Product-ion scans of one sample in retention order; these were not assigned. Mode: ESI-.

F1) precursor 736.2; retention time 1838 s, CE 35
701.3;7 718.3;32 719.3;100

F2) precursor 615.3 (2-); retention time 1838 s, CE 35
450.3;5 468.3;36 579.3;17 596.7;17 597.4;100

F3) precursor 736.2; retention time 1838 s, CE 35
702.4;4 707.2;6 719.3;100 720.3;96

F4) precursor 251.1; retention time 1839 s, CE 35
221.1;100

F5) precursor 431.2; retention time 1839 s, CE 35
282.2;7 300.0;9 395.3;10 413.3;100

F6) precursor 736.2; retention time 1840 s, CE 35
700.4;5 706.3;4 718.3;100 719.3;69

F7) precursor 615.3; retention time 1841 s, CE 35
468.4;33 579.4;17 596.5;21 597.4;100

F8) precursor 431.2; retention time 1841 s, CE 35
282.0;6 300.1;13 395.2;11 413.3;100

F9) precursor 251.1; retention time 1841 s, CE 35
221.1;100

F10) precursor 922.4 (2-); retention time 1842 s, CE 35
568.5;5 726.4;5 727.5;4 756.4;23 757.4;11 807.6;5 876.2;5 882.3;7 886.6;4 887.5;10 889.2;6 892.1;4 892.8;5 895.4;11 898.3;38 899.2;15 903.9;16 904.6;100 905.6;9 907.2;52 913.1;10 999.5;5 1069.5;23 1070.6;12 1128.5;7 1255.7;4 1257.2;5 1359.6;5

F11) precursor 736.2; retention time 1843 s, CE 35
700.2;4 701.3;7 706.4;5 718.3;94 719.3;100

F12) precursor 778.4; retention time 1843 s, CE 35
585.4;14 628.6;4 629.5;8 647.3;12 690.3;8 691.5;19 704.4;17 716.5;6 734.4;100 748.4;23 760.4;18

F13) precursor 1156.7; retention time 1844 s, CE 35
753.6;7 792.4;13 862.8;8 908.4;7 953.4;4 965.6;9 997.6;14 1009.7;7 1027.6;28 1094.6;13 1112.3;11 1112.9;5 1115.6;8 1126.6;100 1133.9;28 1134.6;10 1138.3;33

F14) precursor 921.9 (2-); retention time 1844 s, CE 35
484.4;6 628.5;5 693.1;5 726.4;4 756.5;22 757.5;6 774.6;4 785.7;4 807.4;4 829.9;4 886.9;8 887.5;10 892.5;10 898.3;25 903.9;15 904.5;100 905.2;24 907.2;44 913.0;14 999.5;5 1069.5;26 1070.5;8 1128.6;5

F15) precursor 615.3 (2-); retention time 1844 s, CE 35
468.3;35 499.5;4 579.4;18 592.8;5 596.5;35 597.5;100

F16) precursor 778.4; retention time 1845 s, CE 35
585.3;23 628.5;4 629.5;20 647.5;9 673.4;5 690.4;10 691.4;19 704.5;12 716.5;6 734.4;100 748.3;19 756.6;7 760.4;20

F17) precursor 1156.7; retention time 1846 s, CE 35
908.7;4 921.1;6 965.6;5 979.7;13 997.7;45 1006.1;10 1009.3;8 1010.0;5 1027.5;56 1082.6;15 1094.4;4 1096.5;4 1112.5;32 1113.5;6 1126.0;16 1126.7;100 1134.0;6 1138.7;38

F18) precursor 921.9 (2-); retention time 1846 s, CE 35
628.5;6 756.4;15 757.4;6 807.4;7 882.5;6 887.5;11 889.6;7 892.6;10 895.7;9 898.3;16 900.4;5 904.5;100 905.5;8 907.2;20 1069.4;17 1070.5;7

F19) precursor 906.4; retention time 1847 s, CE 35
526.2;6 713.4;13 757.4;5 818.4;9 819.5;6 832.4;9 844.5;5 862.5;100 876.4;9 888.5;19 889.5;5

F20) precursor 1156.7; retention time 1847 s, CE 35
921.4;8 922.4;8 938.8;5 979.6;10 983.8;7 997.6;28 998.7;20 1009.8;4 1010.8;7 1011.6;6 1027.5;51 1028.6;26 1083.7;5 1112.7;16 1113.8;13 1121.7;5 1126.7;100 1127.7;69 1136.1;11 1138.6;22 1139.7;16

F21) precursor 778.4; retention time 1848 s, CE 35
585.3;20 628.7;5 629.5;11 647.5;7 673.4;7 690.4;8 691.5;15 704.4;20 716.4;9 721.7;4 734.4;100 748.3;26 760.4;24

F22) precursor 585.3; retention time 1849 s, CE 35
355.3;15 453.3;25 468.4;10 469.4;28 470.5;51 523.2;4 550.4;16 567.4;100 568.4;5 575.8;6

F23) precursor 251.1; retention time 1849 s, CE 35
221.1;100

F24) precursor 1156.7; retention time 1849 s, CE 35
703.5;5 792.3;6 921.5;14 938.6;5 939.6;5 953.7;7 961.9;5 979.9;5 983.5;5 997.5;34 1006.0;7 1009.5;13 1027.7;47 1038.5;5 1082.4;8 1090.2;6 1102.7;5 1112.8;11 1125.2;7 1126.7;100 1128.0;5 1134.2;5 1138.7;48

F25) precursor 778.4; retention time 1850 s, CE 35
585.6;12 586.5;12 628.6;5 629.4;15 630.5;7 647.5;10 648.4;13 673.5;11 674.4;6 690.5;8 691.4;24 692.5;19 704.3;12 705.4;9 734.4;100 735.4;73 743.6;4 748.5;19 749.5;9 755.3;4 760.4;16 761.4;23

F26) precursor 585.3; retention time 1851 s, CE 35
355.3;9 453.4;22 468.5;7 469.6;17 470.4;33 550.4;9 567.3;100

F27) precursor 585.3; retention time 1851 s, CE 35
355.3;5 453.3;22 454.3;8 470.3;45 471.4;10 550.3;9 551.4;5 567.3;100 568.3;36

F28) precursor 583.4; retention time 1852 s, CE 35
467.4;31 468.4;100 539.3;8 565.4;5

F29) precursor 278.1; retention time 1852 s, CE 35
113.0;8 164.0;71 203.1;6 244.1;11 261.1;100

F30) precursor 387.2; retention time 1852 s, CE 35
238.0;17 241.2;7 256.2;14 369.2;100

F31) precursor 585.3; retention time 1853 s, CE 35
355.2;11 453.3;27 469.4;11 470.4;47 550.3;13 567.3;100

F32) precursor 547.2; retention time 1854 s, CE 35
468.3;7 485.3;16 494.3;6 511.2;10 512.3;31 528.6;17 529.4;100

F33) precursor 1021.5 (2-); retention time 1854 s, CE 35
597.4;5 904.2;13 919.1;9 925.2;6 984.8;34 990.8;11 998.3;4 999.8;100 1000.7;8 1003.6;6 1005.4;4 1006.7;38

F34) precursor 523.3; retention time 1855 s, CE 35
192.3;7 209.1;5 311.3;8 355.4;48 377.3;100 505.3;29

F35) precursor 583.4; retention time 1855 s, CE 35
309.2;5 371.3;10 467.4;41 468.5;100 495.3;4 539.5;13 564.3;4 565.3;5 574.0;10

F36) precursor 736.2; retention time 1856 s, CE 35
485.3;4 700.3;6 706.3;4 718.3;100

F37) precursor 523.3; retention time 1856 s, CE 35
311.2;12 355.4;39 377.3;100 479.5;6 505.4;33

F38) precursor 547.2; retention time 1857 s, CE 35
468.4;9 485.2;16 494.2;10 511.4;13 512.3;25 528.4;22 529.3;100

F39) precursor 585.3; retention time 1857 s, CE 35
355.2;8 453.3;23 454.4;7 470.3;46 471.4;11 550.4;10 567.3;100 568.4;34 576.6;4

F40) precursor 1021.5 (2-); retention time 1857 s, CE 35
859.5;4 904.3;7 909.9;7 957.2;5 984.6;13 985.3;6 990.5;7 991.6;9 999.7;100 1003.5;14 1004.9;5 1006.6;12 1007.3;12

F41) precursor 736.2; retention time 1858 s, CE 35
700.4;6 718.3;100

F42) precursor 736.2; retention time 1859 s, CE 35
701.3;6 702.4;4 719.3;100 720.3;64

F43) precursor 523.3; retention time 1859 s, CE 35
311.4;10 355.3;51 377.3;100 488.3;5 505.3;28

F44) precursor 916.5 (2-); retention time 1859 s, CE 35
821.5;17 822.5;5 837.3;5 854.8;7 859.2;5 863.7;10 876.8;17 877.6;6 885.8;100 886.7;10 894.8;23 898.5;16 899.3;13 907.8;6 993.5;14 994.5;6

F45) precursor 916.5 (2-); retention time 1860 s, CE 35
613.5;6 821.6;13 834.5;6 863.6;15 874.5;5 876.5;12 885.7;100 894.7;11 898.8;30 931.8;4 949.4;15 975.5;6 993.5;14

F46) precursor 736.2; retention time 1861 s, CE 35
700.3;5 706.3;4 718.3;100

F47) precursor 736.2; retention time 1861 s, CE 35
701.3;6 719.3;100 720.3;66

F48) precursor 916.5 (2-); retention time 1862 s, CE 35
579.6;5 821.5;13 863.7;7 876.5;7 877.2;10 885.8;100 886.6;9 894.8;29 898.8;22 899.6;8 907.5;8 949.5;6 993.5;15 994.5;5

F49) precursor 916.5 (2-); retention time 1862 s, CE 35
579.5;8 611.4;5 676.7;4 821.5;18 854.7;10 863.6;16 872.5;7 876.7;32 885.5;100 886.2;44 894.5;28 895.2;12 898.3;30 899.1;38 931.4;5 949.4;11 993.6;24 994.7;5

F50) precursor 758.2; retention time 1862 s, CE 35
427.2;17 489.1;5 507.3;22 514.7;8 525.3;10 593.1;27 609.0;33 609.6;10 625.8;33 655.9;66 668.6;6 684.5;15 714.4;35 715.3;6 727.3;27 728.1;21 736.1;18 739.1;8 740.3;100 748.6;13

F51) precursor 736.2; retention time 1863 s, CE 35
701.3;7 707.4;4 718.3;69 719.3;100

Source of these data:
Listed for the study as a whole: food metagenome, blank sample
MS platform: LTQ-FT (Thermo Fisher Scientific)
This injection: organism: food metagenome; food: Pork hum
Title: Untargeted metabolome analysis of foods using LC-MS (1)
Repository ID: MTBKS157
